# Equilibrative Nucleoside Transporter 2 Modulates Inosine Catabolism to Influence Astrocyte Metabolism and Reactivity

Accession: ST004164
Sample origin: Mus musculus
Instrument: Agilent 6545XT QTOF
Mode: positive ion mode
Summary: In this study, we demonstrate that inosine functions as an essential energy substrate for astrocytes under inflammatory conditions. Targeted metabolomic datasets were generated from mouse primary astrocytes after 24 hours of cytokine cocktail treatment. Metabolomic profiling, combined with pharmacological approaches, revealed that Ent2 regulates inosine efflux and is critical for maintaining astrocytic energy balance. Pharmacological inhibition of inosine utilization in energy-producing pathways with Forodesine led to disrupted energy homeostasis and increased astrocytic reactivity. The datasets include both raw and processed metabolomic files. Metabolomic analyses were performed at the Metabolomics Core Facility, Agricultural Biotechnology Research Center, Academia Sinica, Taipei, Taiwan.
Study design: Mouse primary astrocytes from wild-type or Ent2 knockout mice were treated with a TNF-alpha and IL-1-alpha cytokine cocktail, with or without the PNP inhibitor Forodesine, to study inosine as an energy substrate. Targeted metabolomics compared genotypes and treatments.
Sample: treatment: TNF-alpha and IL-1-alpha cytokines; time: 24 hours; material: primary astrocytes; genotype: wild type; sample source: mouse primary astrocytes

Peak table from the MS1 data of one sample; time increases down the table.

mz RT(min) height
110.071 5.66 6.8e2
78.984 5.66 4.9e2
81.070 5.66 4.7e2
99.044 5.66 4.7e2
86.060 5.66 4.6e2
364.587 5.66 4.6e2
196.877 5.66 4.2e2
104.071 5.66 4.1e2
79.054 5.66 3.6e2
750.147 5.67 5.9e2
109.101 5.67 5.0e2
77.038 5.67 4.8e2
142.947 5.67 4.7e2
109.064 5.67 4.4e2
130.050 5.67 4.2e2
183.101 5.67 3.5e2
111.044 5.67 3.0e2
427.094 5.68 7.8e2
138.066 5.68 4.9e2
399.346 5.68 4.7e2
103.086 5.68 3.8e2
748.295 5.68 3.8e2
137.096 5.68 3.7e2
294.854 5.69 5.3e2
212.851 5.69 4.0e2
132.076 5.69 3.6e2
169.085 5.69 4.7e2
165.054 5.70 3.9e2
396.199 5.71 4.8e2
342.016 5.72 1.0e3
366.052 5.72 9.8e2
326.013 5.72 5.4e2
56.049 5.73 6.1e2
357.961 5.74 6.7e2
550.204 5.74 6.4e2
405.094 5.75 1.4e3
451.141 5.75 1.1e3
341.987 5.75 1.1e3
244.039 5.75 6.5e2
469.152 5.76 5.6e2
162.955 5.76 5.0e2
304.096 5.77 8.2e2
287.089 5.78 5.9e2
158.951 5.78 4.2e2
300.005 5.79 3.6e2
290.145 5.81 4.9e2
59.060 5.82 5.3e2
726.150 5.83 9.1e2
109.064 5.83 4.3e2
85.084 5.83 4.0e2
743.084 5.84 6.6e2
174.896 5.84 5.7e2
212.851 5.84 4.3e2
146.164 5.84 3.6e2
196.877 5.85 5.6e2
112.112 5.85 5.0e2
103.955 5.85 4.2e2
116.071 5.85 4.2e2
180.904 5.85 3.3e2
104.071 5.86 4.0e2
100.075 5.87 3.4e2
712.188 5.88 4.4e2
137.097 5.89 3.3e2
583.912 5.89 6.8e2
1014.993 5.90 1.1e3
360.032 5.90 6.0e2
111.080 5.90 5.5e2
1036.972 5.90 4.9e2
1052.948 5.90 4.2e2
115.076 5.91 4.9e2
337.141 5.92 3.1e2
258.110 5.93 1.2e3
547.957 5.93 4.6e2
82.998 5.93 4.6e2
567.938 5.94 1.3e3
551.964 5.94 5.9e2
182.081 5.94 4.7e2
85.065 5.94 2.8e2
605.892 5.94 3.3e2
109.051 5.95 5.0e2
139.075 5.95 3.4e2
100.076 5.96 4.1e2
128.070 5.96 3.9e2
121.064 5.97 3.6e2
141.090 5.98 4.6e2
107.086 5.98 2.9e2
130.159 5.99 3.3e2
123.055 5.99 2.7e2
251.981 5.99 2.5e2
103.086 6.00 4.6e2
111.044 6.00 3.4e2
79.054 6.01 5.1e2
125.071 6.02 3.3e2
124.076 6.02 3.1e2
438.116 6.03 1.0e3
212.851 6.03 3.6e2
223.976 6.04 6.8e2
429.239 6.04 3.7e2
152.057 6.04 6.4e2
481.985 6.04 4.7e2
466.012 6.04 4.5e2
155.069 6.04 3.0e2
735.114 6.05 5.3e2
91.054 6.05 4.7e2
109.076 6.05 4.4e2
139.050 6.05 3.6e2
165.054 6.05 3.6e2
979.146 6.05 3.3e2
437.302 6.05 3.1e2
734.862 6.06 7.2e2
196.877 6.07 6.0e2
463.316 6.07 2.9e2
110.071 6.09 9.4e2
160.900 6.09 5.3e2
180.904 6.09 4.9e2
153.091 6.09 3.5e2
112.088 6.09 4.4e2
174.896 6.09 4.2e2
131.128 6.09 4.1e2
99.099 6.09 3.3e2
142.947 6.09 2.7e2
133.097 6.10 4.3e2
132.076 6.10 4.0e2
93.070 6.11 7.4e2
114.103 6.11 7.1e2
143.154 6.12 3.0e2
429.240 6.12 2.9e2
122.096 6.12 2.8e2
70.065 6.13 1.3e3
115.086 6.13 4.4e2
556.136 6.13 6.5e2
156.149 6.13 5.8e2
121.101 6.13 4.9e2
114.066 6.14 5.3e2
98.984 6.15 9.3e2
258.110 6.15 7.9e2
307.083 6.15 6.8e2
810.135 6.15 3.9e2
506.954 6.15 3.7e2
87.100 6.16 2.9e2
1097.122 6.16 2.9e2
337.141 6.16 2.7e2
935.971 6.17 8.1e2
669.076 6.17 5.2e2
522.929 6.17 5.0e2
186.077 6.17 4.1e2
744.080 6.18 1.2e3
484.115 6.18 6.0e2
624.316 6.18 4.8e2
673.094 6.19 8.9e2
84.045 6.19 7.7e2
130.050 6.19 5.6e2
98.060 6.19 3.4e2
154.086 6.19 2.8e2
657.120 6.20 4.6e2
79.054 6.20 4.6e2
127.075 6.20 4.2e2
446.134 6.20 3.5e2
375.098 6.21 7.8e2
101.060 6.21 5.5e2
128.070 6.21 5.3e2
689.068 6.21 3.9e2
144.113 6.22 4.2e2
586.252 6.22 3.8e2
108.080 6.22 3.4e2
121.064 6.23 3.4e2
119.034 6.23 3.3e2
359.123 6.23 2.9e2
123.117 6.23 2.6e2
111.080 6.23 4.9e2
90.935 6.23 4.4e2
132.076 6.24 3.5e2
100.075 6.24 3.2e2
437.301 6.24 2.9e2
123.055 6.25 4.0e2
263.133 6.26 3.6e2
429.239 6.26 3.1e2
103.955 6.27 1.3e3
109.101 6.27 4.7e2
135.044 6.28 2.3e2
105.954 6.28 5.0e2
137.065 6.29 2.7e2
132.076 6.30 4.6e2
142.142 6.31 3.1e2
128.126 6.32 3.4e2
130.159 6.32 3.4e2
463.316 6.33 3.2e2
521.945 6.34 5.8e2
183.102 6.34 2.5e2
543.927 6.35 4.1e2
139.050 6.35 4.1e2
505.971 6.36 6.3e2
629.242 6.37 6.8e2
137.097 6.37 3.9e2
109.064 6.38 4.3e2
143.154 6.38 3.9e2
196.877 6.39 7.7e2
301.152 6.40 9.5e2
399.346 6.40 4.5e2
130.142 6.41 5.3e2
95.024 6.41 3.9e2
139.075 6.41 3.4e2
218.859 6.42 3.5e2
113.115 6.42 2.5e2
203.222 6.43 9.1e2
123.055 6.43 2.9e2
172.181 6.43 2.8e2
121.064 6.44 3.0e2
152.070 6.44 2.7e2
251.982 6.44 2.6e2
85.065 6.45 3.9e2
129.102 6.46 3.6e2
107.086 6.46 3.3e2
583.932 6.47 5.2e2
147.113 6.48 1.2e3
165.054 6.48 3.4e2
152.057 6.48 3.4e2
413.212 6.48 1.1e3
561.951 6.48 8.8e2
183.102 6.48 3.2e2
545.977 6.49 1.1e3
113.060 6.49 5.3e2
128.070 6.49 3.5e2
112.076 6.50 3.9e2
153.091 6.50 3.4e2
567.959 6.51 3.3e2
127.075 6.51 3.2e2
437.097 6.52 2.9e2
182.079 6.53 5.1e2
140.056 6.53 4.2e2
144.138 6.53 4.1e2
113.045 6.53 6.5e2
123.054 6.53 2.7e2
111.044 6.54 3.0e2
122.096 6.55 3.3e2
121.064 6.56 3.0e2
320.217 6.57 5.1e2
153.091 6.58 4.5e2
154.085 6.58 3.1e2
84.045 6.59 3.0e2
152.070 6.60 2.8e2
113.115 6.61 4.1e2
485.278 6.63 3.7e2
251.981 6.63 3.4e2
164.929 6.63 2.6e2
171.149 6.63 1.3e3
105.954 6.63 3.7e2
218.859 6.63 3.3e2
100.075 6.64 8.4e2
176.123 6.65 3.4e2
250.986 6.65 2.9e2
240.170 6.66 5.8e2
463.315 6.66 2.9e2
112.051 6.67 4.5e2
202.179 6.71 5.1e2
429.239 6.71 2.9e2
128.070 6.72 3.5e2
99.099 6.73 4.0e2
198.196 6.73 8.0e2
147.113 6.74 9.4e2
111.080 6.74 4.3e2
142.142 6.75 4.1e2
176.875 6.77 4.8e2
180.904 6.77 4.3e2
79.054 6.77 3.2e2
128.126 6.78 3.8e2
172.181 6.78 3.8e2
109.064 6.78 3.6e2
152.070 6.79 2.5e2
137.097 6.80 3.0e2
127.075 6.81 3.5e2
218.859 6.81 3.1e2
434.261 6.83 5.4e2
153.138 6.83 4.2e2
251.981 6.84 2.6e2
111.080 6.87 5.8e2
55.054 6.89 5.6e2
250.986 6.89 2.9e2
142.142 6.90 3.8e2
325.160 6.92 5.2e2
130.142 6.93 7.1e2
139.075 6.93 4.7e2
132.076 6.93 3.4e2
528.249 6.94 3.3e2
82.065 6.95 7.5e2
100.075 6.98 1.3e3
117.102 6.98 1.1e3
231.189 6.98 9.0e2
200.094 6.98 8.9e2
128.126 7.00 3.6e2
187.144 7.01 7.1e2
110.096 7.02 8.8e2
725.004 7.02 3.7e2
790.064 7.03 4.5e2
125.071 7.03 4.0e2
172.181 7.03 4.2e2
153.138 7.06 4.7e2
124.076 7.07 3.5e2
147.169 7.08 5.8e2
199.132 7.08 4.2e2
122.096 7.09 3.2e2
132.076 7.10 2.8e2
189.160 7.11 3.0e2
203.222 7.12 1.4e3
230.132 7.12 5.3e2
103.086 7.12 5.0e2
128.070 7.12 4.0e2
251.981 7.12 3.5e2
142.032 7.13 7.8e2
429.239 7.13 2.9e2
244.147 7.13 8.6e2
105.954 7.13 4.9e2
101.060 7.13 4.8e2
227.186 7.13 4.6e2
129.102 7.13 3.4e2
123.056 7.14 3.8e2
179.128 7.14 3.1e2
153.091 7.15 3.3e2
250.987 7.16 3.3e2
137.097 7.16 3.0e2
165.054 7.16 2.9e2
1016.504 7.18 3.7e2
111.044 7.18 2.7e2
1016.904 7.18 2.7e2
726.364 7.18 7.4e2
847.257 7.18 5.6e2
726.792 7.18 5.3e2
726.652 7.19 9.6e2
726.221 7.19 5.5e2
847.423 7.19 5.3e2
726.508 7.20 8.6e2
790.157 7.20 4.0e2
116.071 7.20 3.8e2
239.114 7.21 5.9e2
79.054 7.21 3.5e2
789.974 7.22 4.9e2
158.117 7.23 3.5e2
291.184 7.24 5.5e2
299.190 7.24 5.1e2
111.080 7.24 4.6e2
152.070 7.24 3.2e2
790.066 7.25 4.9e2
183.101 7.25 3.3e2
165.054 7.26 3.2e2
112.076 7.27 2.9e2
160.901 7.28 1.3e3
137.097 7.28 3.1e2
359.123 7.28 3.0e2
180.904 7.29 3.6e2
109.064 7.30 3.8e2
111.080 7.34 4.2e2
152.070 7.36 3.2e2
128.070 7.36 2.3e2
132.076 7.37 3.6e2
59.060 7.37 6.8e2
100.076 7.37 4.1e2
155.069 7.37 3.1e2
125.071 7.38 2.9e2
159.168 7.39 9.3e2
232.165 7.39 4.1e2
111.044 7.39 2.8e2
437.097 7.41 4.0e2
122.096 7.41 2.7e2
104.071 7.42 9.6e2
706.369 7.42 7.5e2
116.107 7.43 9.2e2
618.074 7.43 7.9e2
987.910 7.43 5.2e2
706.226 7.44 1.4e3
823.428 7.44 8.8e2
988.111 7.44 8.6e2
617.948 7.44 8.6e2
705.940 7.44 8.4e2
617.823 7.44 6.5e2
988.311 7.44 6.1e2
988.510 7.44 5.1e2
706.512 7.44 4.7e2
823.259 7.44 3.5e2
90.110 7.44 3.1e2
108.080 7.44 3.0e2
706.082 7.45 1.1e3
618.198 7.45 6.7e2
172.181 7.45 3.7e2
988.711 7.45 2.9e2
124.086 7.46 3.0e2
421.327 7.46 2.3e2
218.185 7.47 4.7e2
96.080 7.50 7.0e2
399.346 7.50 4.1e2
137.097 7.50 2.9e2
122.081 7.51 1.4e3
299.207 7.51 5.8e2
143.154 7.51 4.0e2
153.091 7.51 3.2e2
139.050 7.52 4.8e2
132.076 7.52 3.0e2
152.070 7.52 3.0e2
128.126 7.52 2.5e2
113.115 7.53 3.6e2
105.954 7.53 3.3e2
